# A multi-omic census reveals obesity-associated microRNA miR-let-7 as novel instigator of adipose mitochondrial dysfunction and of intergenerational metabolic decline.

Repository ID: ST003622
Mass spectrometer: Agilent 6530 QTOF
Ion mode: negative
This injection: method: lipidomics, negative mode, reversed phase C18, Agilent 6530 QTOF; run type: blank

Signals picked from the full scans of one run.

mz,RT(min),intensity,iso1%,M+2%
299.193,11.33,9.6e2,-,-
512.980,11.33,9.5e2,-,-
627.218,11.33,9.4e2,-,-
146.972,11.34,1.4e3,-,-
717.024,11.34,1.2e3,-,-
1043.033,11.34,1.0e3,-,-
170.008,11.34,9.6e2,-,-
385.002,11.34,9.2e2,-,-
221.000,11.34,1.6e3,-,-
325.186,11.34,1.4e3,-,-
423.130,11.34,1.3e3,-,-
203.031,11.35,1.7e3,-,-
581.036,11.35,1.6e3,-,-
1079.981,11.35,1.3e3,-,-
686.999,11.35,1.2e3,-,-
469.286,11.35,1.1e3,-,-
353.205,11.36,1.6e3,-,-
202.034,11.36,1.3e3,-,-
693.007,11.36,1.1e3,-,-
547.017,11.36,1.1e3,-,-
941.011,11.36,9.1e2,-,-
274.965,11.37,1.1e3,-,-
271.087,11.37,1.1e3,-,-
381.227,11.37,1.0e3,-,-
644.976,11.37,1.0e3,-,-
441.255,11.37,9.9e2,-,-
382.135,11.38,1.2e3,-,-
374.019,11.38,1.1e3,-,-
930.968,11.38,1.1e3,-,-
381.230,11.38,1.0e3,-,-
203.102,11.38,1.0e3,-,-
483.138,11.38,9.7e2,-,-
179.057,11.39,1.5e3,-,-
745.013,11.39,1.4e3,-,-
139.013,11.39,1.2e3,-,-
138.023,11.39,1.1e3,-,-
818.991,11.39,1.0e3,-,-
875.006,11.39,9.4e2,-,-
397.227,11.40,1.2e3,-,-
289.031,11.40,9.9e2,-,-
581.393,11.40,9.4e2,-,-
469.205,11.41,1.6e3,-,-
375.180,11.41,1.3e3,-,-
308.004,11.41,1.2e3,-,-
339.201,11.41,1.1e3,-,-
635.030,11.42,1.4e3,-,-
403.120,11.42,1.3e3,-,-
401.139,11.42,1.2e3,-,-
936.994,11.42,1.0e3,-,-
465.017,11.43,1.3e3,-,-
401.132,11.43,1.1e3,-,-
373.200,11.43,9.1e2,-,-
551.215,11.44,1.2e3,-,-
793.006,11.44,1.1e3,-,-
160.060,11.44,1.1e3,-,-
274.962,11.44,1.0e3,-,-
146.970,11.44,1.0e3,-,-
538.026,11.44,9.6e2,-,-
799.023,11.44,9.5e2,-,-
385.006,11.44,9.3e2,-,-
777.010,11.45,1.6e3,-,-
363.251,11.45,1.0e3,-,-
1030.996,11.45,9.9e2,-,-
102.937,11.45,9.7e2,-,-
219.009,11.46,1.5e3,-,-
775.014,11.47,1.2e3,-,-
693.016,11.47,1.2e3,-,-
850.999,11.47,1.0e3,-,-
1018.980,11.47,9.4e2,-,-
130.949,11.47,9.3e2,-,-
261.137,11.48,1.1e3,-,-
636.009,11.48,9.6e2,-,-
359.189,11.48,9.4e2,-,-
961.039,11.49,1.5e3,-,-
340.124,11.49,1.4e3,-,-
483.137,11.49,1.1e3,-,-
295.227,11.49,1.0e3,-,-
990.985,11.49,9.5e2,-,-
799.028,11.49,9.4e2,-,-
271.087,11.49,1.2e3,-,-
226.983,11.49,1.1e3,-,-
285.023,11.49,1.0e3,-,-
130.946,11.50,1.3e3,-,-
261.062,11.50,9.8e2,-,-
240.982,11.51,1.7e3,-,-
663.027,11.51,1.4e3,-,-
308.003,11.51,1.3e3,-,-
489.289,11.51,1.2e3,-,-
179.060,11.52,1.6e3,-,-
389.028,11.52,1.5e3,-,-
139.008,11.52,1.3e3,-,-
212.100,11.52,1.2e3,-,-
234.979,11.52,1.1e3,-,-
430.970,11.52,9.8e2,-,-
474.402,11.52,9.3e2,-,-
575.023,11.52,9.3e2,-,-
706.984,11.52,9.2e2,-,-
478.991,11.53,1.6e3,-,-
299.147,11.53,1.6e3,-,-
921.023,11.53,1.0e3,-,-
908.995,11.53,1.0e3,-,-
441.256,11.53,9.6e2,-,-
225.997,11.53,1.7e3,-,-
96.971,11.53,1.4e3,-,-
478.997,11.54,1.5e3,-,-
375.178,11.55,1.6e3,-,-
465.013,11.55,1.5e3,-,-
239.000,11.55,1.4e3,-,-
643.220,11.55,9.4e2,-,-
340.127,11.56,1.3e3,-,-
161.044,11.56,9.5e2,-,-
469.208,11.57,1.7e3,-,-
202.033,11.57,1.4e3,-,-
274.965,11.57,1.3e3,-,-
1043.047,11.57,1.1e3,-,-
284.036,11.57,1.0e3,-,-
284.989,11.57,1.0e3,-,-
146.970,11.58,1.1e3,-,-
383.015,11.58,1.1e3,-,-
909.001,11.58,1.1e3,-,-
1043.030,11.58,1.0e3,-,-
384.172,11.58,9.2e2,-,-
693.003,11.58,1.1e3,-,-
226.000,11.58,1.1e3,-,-
538.024,11.58,1.1e3,-,-
373.199,11.58,1.1e3,-,-
948.998,11.59,1.3e3,-,-
487.309,11.59,1.2e3,-,-
464.131,11.59,1.2e3,-,-
241.217,11.59,9.6e2,-,-
361.127,11.59,9.5e2,-,-
467.306,11.60,1.6e3,-,-
629.020,11.60,1.2e3,-,-
704.009,11.60,1.1e3,-,-
378.102,11.60,9.4e2,-,-
421.159,11.61,1.6e3,-,-
174.004,11.61,1.5e3,-,-
352.215,11.61,1.3e3,-,-
650.990,11.61,1.1e3,-,-
732.994,11.61,1.1e3,-,-
138.023,11.61,9.9e2,-,-
297.084,11.63,1.7e3,-,-
308.000,11.63,1.6e3,-,-
423.134,11.63,1.4e3,-,-
827.011,11.63,1.2e3,-,-
581.399,11.63,9.8e2,-,-
487.303,11.64,1.3e3,-,-
294.180,11.64,1.0e3,-,-
627.212,11.64,9.3e2,-,-
155.081,11.64,9.1e2,-,-
238.998,11.65,1.3e3,-,-
818.992,11.65,1.0e3,-,-
562.982,11.65,9.7e2,-,-
308.004,11.66,1.3e3,-,-
203.104,11.66,1.2e3,-,-
551.223,11.66,1.2e3,-,-
814.992,11.66,1.1e3,-,-
146.973,11.66,1.1e3,-,-
827.003,11.66,1.1e3,-,-
284.268,11.67,1.2e3,-,-
469.269,11.67,1.2e3,-,-
397.230,11.67,1.0e3,-,-
1043.032,11.67,9.9e2,-,-
160.058,11.67,9.1e2,-,-
404.995,11.67,9.1e2,-,-
219.006,11.68,1.5e3,-,-
367.019,11.68,1.1e3,-,-
594.979,11.68,9.5e2,-,-
295.229,11.68,9.1e2,-,-
813.014,11.68,1.4e3,-,-
303.001,11.68,1.4e3,-,-
134.048,11.68,1.4e3,-,-
1030.996,11.68,1.1e3,-,-
924.973,11.68,1.0e3,-,-
169.060,11.68,9.5e2,-,-
203.030,11.69,1.5e3,-,-
192.960,11.69,1.1e3,-,-
128.034,11.69,9.2e2,-,-
403.124,11.70,1.1e3,-,-
192.963,11.70,9.5e2,-,-
422.998,11.71,1.3e3,-,-
456.027,11.71,1.2e3,-,-
774.997,11.71,9.8e2,-,-
531.002,11.72,1.6e3,-,-
261.061,11.72,9.6e2,-,-
1112.999,11.72,9.5e2,-,-
325.185,11.73,1.4e3,-,-
379.090,11.73,1.0e3,-,-
198.041,11.73,1.0e3,-,-
284.993,11.73,9.5e2,-,-
269.246,11.73,1.1e3,-,-
702.028,11.73,1.1e3,-,-
373.201,11.73,1.1e3,-,-
363.252,11.73,1.0e3,-,-
894.999,11.73,9.7e2,-,-
958.973,11.74,1.2e3,-,-
486.991,11.74,1.2e3,-,-
895.010,11.74,1.1e3,-,-
976.980,11.74,1.1e3,-,-
643.219,11.74,1.0e3,-,-
